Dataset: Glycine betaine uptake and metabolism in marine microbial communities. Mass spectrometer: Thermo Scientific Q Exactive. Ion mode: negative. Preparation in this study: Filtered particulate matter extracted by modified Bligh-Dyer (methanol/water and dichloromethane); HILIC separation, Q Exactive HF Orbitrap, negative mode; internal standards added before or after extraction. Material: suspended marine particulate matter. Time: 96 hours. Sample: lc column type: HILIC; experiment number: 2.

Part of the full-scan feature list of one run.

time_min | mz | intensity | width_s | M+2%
15.13 | 93.0082 | 2.6e5 | 14 | -
15.13 | 133.9841 | 1.8e5 | 20 | -
15.13 | 103.9978 | 1.7e5 | 8 | -
15.13 | 135.9442 | 1.5e5 | 22 | -
15.14 | 61.0100 | 1.6e5 | 19 | -
15.14 | 214.9335 | 1.5e5 | 28 | -
15.14 | 116.0244 | 1.5e5 | 10 | -
15.14 | 80.9156 | 1.2e5 | 8 | -
15.16 | 87.0439 | 3.2e5 | 30 | -
15.16 | 166.0535 | 1.3e5 | 28 | -
15.16 | 94.9919 | 1.1e5 | 8 | -
15.19 | 82.0399 | 4.9e5 | 17 | -
15.19 | 186.0780 | 4.2e5 | 15 | -
15.19 | 171.1383 | 2.2e5 | 32 | -
15.19 | 98.9656 | 1.8e5 | 14 | -
15.19 | 133.0397 | 1.7e5 | 23 | -
15.19 | 198.9557 | 1.4e5 | 19 | -
15.21 | 148.0507 | 8.5e5 | 22 | -
15.21 | 120.0557 | 7.8e5 | 9 | -
15.21 | 122.0349 | 7.7e5 | 4 | -
15.21 | 134.0350 | 7.6e5 | 4 | -
15.21 | 150.0665 | 7.2e5 | 16 | -
15.21 | 171.0669 | 6.6e5 | 16 | -
15.21 | 159.0668 | 6.0e5 | 5 | -
15.21 | 66.0086 | 5.8e5 | 11 | -
15.21 | 123.0554 | 5.7e5 | 34 | -
15.21 | 118.0400 | 5.7e5 | 15 | -
15.21 | 86.0236 | 5.1e5 | 16 | -
15.21 | 95.0239 | 4.7e5 | 16 | -
15.21 | 162.0666 | 4.1e5 | 12 | -
15.21 | 149.0461 | 3.7e5 | 9 | -
15.21 | 99.0189 | 3.4e5 | 15 | -
15.21 | 198.0781 | 3.3e5 | 9 | -
15.21 | 90.0086 | 3.3e5 | 12 | -
15.21 | 97.0396 | 3.0e5 | 10 | -
15.21 | 125.0347 | 2.7e5 | 13 | -
15.21 | 172.0622 | 2.5e5 | 15 | -
15.21 | 160.0508 | 2.5e5 | 7 | -
15.21 | 173.0462 | 2.4e5 | 21 | -
15.21 | 190.0730 | 2.4e5 | 12 | -
